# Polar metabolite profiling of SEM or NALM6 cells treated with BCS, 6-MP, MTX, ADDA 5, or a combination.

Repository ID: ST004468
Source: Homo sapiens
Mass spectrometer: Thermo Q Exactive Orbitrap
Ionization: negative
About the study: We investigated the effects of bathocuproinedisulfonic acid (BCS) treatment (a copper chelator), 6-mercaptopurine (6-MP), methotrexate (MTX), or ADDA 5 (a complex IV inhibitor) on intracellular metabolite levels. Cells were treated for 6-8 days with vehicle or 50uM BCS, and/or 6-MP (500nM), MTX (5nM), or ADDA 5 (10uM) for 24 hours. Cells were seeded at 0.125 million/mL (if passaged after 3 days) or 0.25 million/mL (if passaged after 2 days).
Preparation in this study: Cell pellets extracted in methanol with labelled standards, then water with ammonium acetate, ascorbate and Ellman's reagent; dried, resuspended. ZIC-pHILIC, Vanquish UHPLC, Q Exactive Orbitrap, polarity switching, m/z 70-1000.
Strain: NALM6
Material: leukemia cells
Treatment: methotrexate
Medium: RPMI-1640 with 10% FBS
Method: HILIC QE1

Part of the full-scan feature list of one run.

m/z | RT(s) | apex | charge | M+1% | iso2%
94.981 | 14 | 8.7e6 | - | - | -
106.041 | 89 | 8.1e6 | 1 | 6 | -
885.551 | 109 | 1.4e7 | 1 | 50 | 28
788.547 | 109 | 6.5e6 | 1 | 47 | 15
325.185 | 110 | 6.8e6 | 1 | 18 | -
283.265 | 112 | 3.6e7 | 1 | 22 | -
255.233 | 113 | 5.7e7 | 1 | 18 | 2
350.976 | 113 | 5.1e7 | 1 | 15 | 8
349.009 | 113 | 1.2e7 | 1 | 16 | 9
94.981 | 113 | 1.1e7 | - | - | -
364.986 | 113 | 1.0e7 | - | - | -
379.007 | 115 | 7.0e8 | 1 | 17 | 8
422.997 | 115 | 6.0e8 | 1 | 19 | 8
226.018 | 115 | 2.3e8 | - | - | -
333.014 | 115 | 8.5e7 | 1 | 17 | 15
306.986 | 115 | 5.9e7 | 1 | 12 | 10
242.013 | 115 | 5.1e7 | 1 | 10 | 5
332.006 | 115 | 1.5e7 | - | - | -
265.029 | 115 | 6.8e6 | - | - | -
153.997 | 115 | 1.6e8 | 1 | 6 | 5
847.001 | 115 | 5.0e7 | 1 | 37 | 25
347.035 | 115 | 1.8e7 | 1 | 17 | 4
228.014 | 115 | 9.6e6 | 1 | 13 | -
454.969 | 115 | 9.3e6 | 1 | 22 | -
169.992 | 115 | 8.0e6 | - | - | -
152.989 | 115 | 7.0e6 | - | - | -
293.176 | 117 | 3.4e7 | 1 | 17 | 2
227.022 | 117 | 2.0e7 | 1 | 8 | 6
309.171 | 117 | 1.2e7 | 1 | 16 | 4
547.964 | 118 | 2.0e7 | 1 | 25 | 35
374.246 | 118 | 1.4e7 | 1 | 23 | 3
171.139 | 120 | 9.5e6 | 1 | 11 | -
336.328 | 120 | 7.8e6 | - | - | -
157.123 | 121 | 2.8e7 | 1 | 9 | -
138.002 | 121 | 1.6e7 | 1 | 7 | 4
770.055 | 121 | 6.1e6 | 1 | 35 | 18
346.051 | 123 | 9.0e7 | - | - | -
302.061 | 123 | 7.9e7 | 1 | 14 | 4
192.049 | 123 | 1.8e7 | 1 | 8 | 6
143.108 | 123 | 1.1e7 | 1 | 8 | -
333.092 | 123 | 1.1e7 | 1 | 17 | 5
242.052 | 123 | 7.0e6 | 1 | 14 | 5
123.015 | 123 | 6.0e6 | 1 | 8 | -
242.177 | 124 | 5.1e7 | 1 | 14 | 1
376.062 | 124 | 5.8e6 | 1 | 18 | -
316.040 | 124 | 8.1e6 | 1 | 16 | 4
347.054 | 126 | 1.4e7 | - | - | -
272.051 | 126 | 6.7e6 | 1 | 15 | 11
378.023 | 126 | 6.5e6 | - | - | -
151.010 | 126 | 6.1e6 | 1 | 8 | 14
272.063 | 127 | 1.6e7 | 1 | 15 | 14
268.073 | 128 | 1.2e7 | 1 | 13 | -
129.092 | 128 | 1.0e7 | 1 | 7 | -
228.161 | 128 | 7.9e6 | 1 | 13 | -
94.981 | 129 | 1.2e7 | - | - | -
165.067 | 129 | 1.1e7 | - | - | -
323.035 | 129 | 8.3e6 | 1 | 14 | 5
165.041 | 129 | 7.7e6 | - | - | -
334.051 | 132 | 1.8e7 | 1 | 17 | 5
396.034 | 132 | 1.4e7 | 1 | 12 | 8
115.077 | 132 | 9.8e6 | - | - | -
515.982 | 134 | 1.5e7 | 1 | 25 | 10
497.094 | 134 | 5.9e6 | 1 | 25 | 6
135.057 | 134 | 1.4e9 | 1 | 8 | -
121.041 | 134 | 1.7e8 | 1 | 6 | -
165.067 | 134 | 1.3e8 | 1 | 9 | -
237.052 | 134 | 1.1e8 | 1 | 11 | -
149.036 | 134 | 9.5e7 | 1 | 8 | -
151.051 | 134 | 5.5e7 | 1 | 6 | -
107.062 | 134 | 5.0e7 | - | - | -
475.111 | 134 | 3.4e7 | 1 | 21 | 4
150.044 | 134 | 1.9e7 | 1 | 6 | -
133.041 | 134 | 1.1e7 | 1 | 6 | 13
253.047 | 134 | 8.8e6 | - | - | -
136.054 | 134 | 8.8e6 | 1 | 8 | -
122.025 | 134 | 7.4e6 | - | - | -
137.036 | 134 | 7.3e6 | 1 | 7 | -
105.046 | 134 | 7.3e6 | - | - | -
134.049 | 134 | 7.2e6 | - | - | -
109.041 | 134 | 7.1e6 | - | - | -
106.017 | 134 | 6.8e6 | - | - | -
133.041 | 137 | 1.0e7 | - | - | -
518.052 | 140 | 9.4e6 | 1 | 30 | 4
155.986 | 140 | 4.6e7 | 1 | 6 | 32
192.013 | 140 | 1.3e7 | 1 | 9 | 4
161.036 | 140 | 1.1e7 | 1 | 10 | -
236.003 | 140 | 1.0e7 | 1 | 10 | 6
141.983 | 140 | 9.3e6 | - | - | -
277.029 | 140 | 8.7e6 | 1 | 13 | -
199.976 | 140 | 7.9e6 | 1 | 10 | 29
364.062 | 147 | 6.5e7 | 1 | 16 | 4
272.050 | 148 | 6.1e6 | - | - | -
290.991 | 152 | 1.0e7 | 1 | 13 | 9
337.992 | 152 | 8.9e6 | 1 | 14 | 2
147.057 | 152 | 6.3e6 | 1 | 9 | -
381.982 | 153 | 1.7e8 | 1 | 14 | 8
182.987 | 153 | 7.6e7 | 1 | 6 | 5
183.995 | 153 | 7.5e6 | 1 | 6 | -
163.051 | 155 | 1.0e7 | - | - | -
193.062 | 155 | 8.5e6 | 1 | 10 | -
